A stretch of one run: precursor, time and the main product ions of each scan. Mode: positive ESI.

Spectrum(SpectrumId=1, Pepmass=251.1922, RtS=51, peakList=[(157.128, 42), (163.146, 59), (191.043, 75), (199.148, 48), (217.134, 68), (217.150, 59), (233.112, 66), (233.152, 41), (233.181, 80), (235.169, 100)])

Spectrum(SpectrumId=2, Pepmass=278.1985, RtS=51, peakList=[(91.054, 24), (105.070, 26), (117.070, 30), (155.086, 10), (179.086, 7), (191.086, 20), (205.101, 6), (218.110, 5), (233.134, 100), (234.137, 19)])

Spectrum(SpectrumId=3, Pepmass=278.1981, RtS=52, peakList=[(91.054, 22), (105.070, 26), (117.070, 31), (155.086, 13), (179.086, 6), (191.087, 19), (205.102, 7), (218.110, 7), (233.134, 100), (234.137, 18)])

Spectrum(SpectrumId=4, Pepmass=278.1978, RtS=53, peakList=[(91.054, 20), (105.070, 28), (117.070, 31), (155.086, 12), (179.086, 6), (191.086, 20), (205.102, 7), (218.110, 7), (233.134, 100), (234.136, 18)])

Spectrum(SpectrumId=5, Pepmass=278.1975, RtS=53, peakList=[(91.054, 24), (105.070, 28), (117.070, 31), (155.086, 11), (179.085, 6), (191.086, 20), (205.102, 8), (218.109, 6), (233.134, 100), (234.136, 19)])

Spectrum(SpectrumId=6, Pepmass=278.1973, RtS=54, peakList=[(91.054, 21), (105.070, 28), (117.070, 29), (155.086, 13), (179.086, 6), (191.086, 20), (205.102, 8), (218.110, 7), (233.134, 100), (234.137, 18)])

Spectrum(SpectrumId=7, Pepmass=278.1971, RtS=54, peakList=[(91.054, 21), (105.070, 27), (117.070, 28), (155.086, 11), (179.087, 6), (191.086, 19), (205.103, 7), (218.111, 5), (233.134, 100), (234.137, 19)])

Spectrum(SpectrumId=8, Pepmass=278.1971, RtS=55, peakList=[(91.054, 23), (105.069, 26), (117.070, 29), (155.086, 12), (179.086, 6), (191.087, 21), (205.101, 6), (218.110, 6), (233.134, 100), (234.136, 17)])

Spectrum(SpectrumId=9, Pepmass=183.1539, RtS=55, peakList=[(72.081, 43), (73.083, 2), (85.065, 2), (141.959, 1), (156.139, 100), (157.142, 9), (159.969, 1)])

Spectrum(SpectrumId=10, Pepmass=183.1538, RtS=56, peakList=[(72.081, 39), (73.085, 2), (85.065, 5), (141.959, 2), (156.139, 100), (157.141, 9)])

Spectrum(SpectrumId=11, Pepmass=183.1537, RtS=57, peakList=[(72.081, 40), (73.082, 1), (85.065, 4), (141.957, 2), (156.139, 100), (157.141, 10), (159.971, 1), (183.150, 45)])

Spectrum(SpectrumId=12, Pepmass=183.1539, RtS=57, peakList=[(72.080, 44), (73.085, 2), (85.065, 4), (141.959, 1), (156.139, 100), (157.143, 9)])

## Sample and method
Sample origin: Euphorbia horrida
Instrument: Maxis II q-TOF
Preparation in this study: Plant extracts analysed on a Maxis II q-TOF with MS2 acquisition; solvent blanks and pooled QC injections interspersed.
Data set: Various plant parts
Keywords: Euphorbia, LC-MS
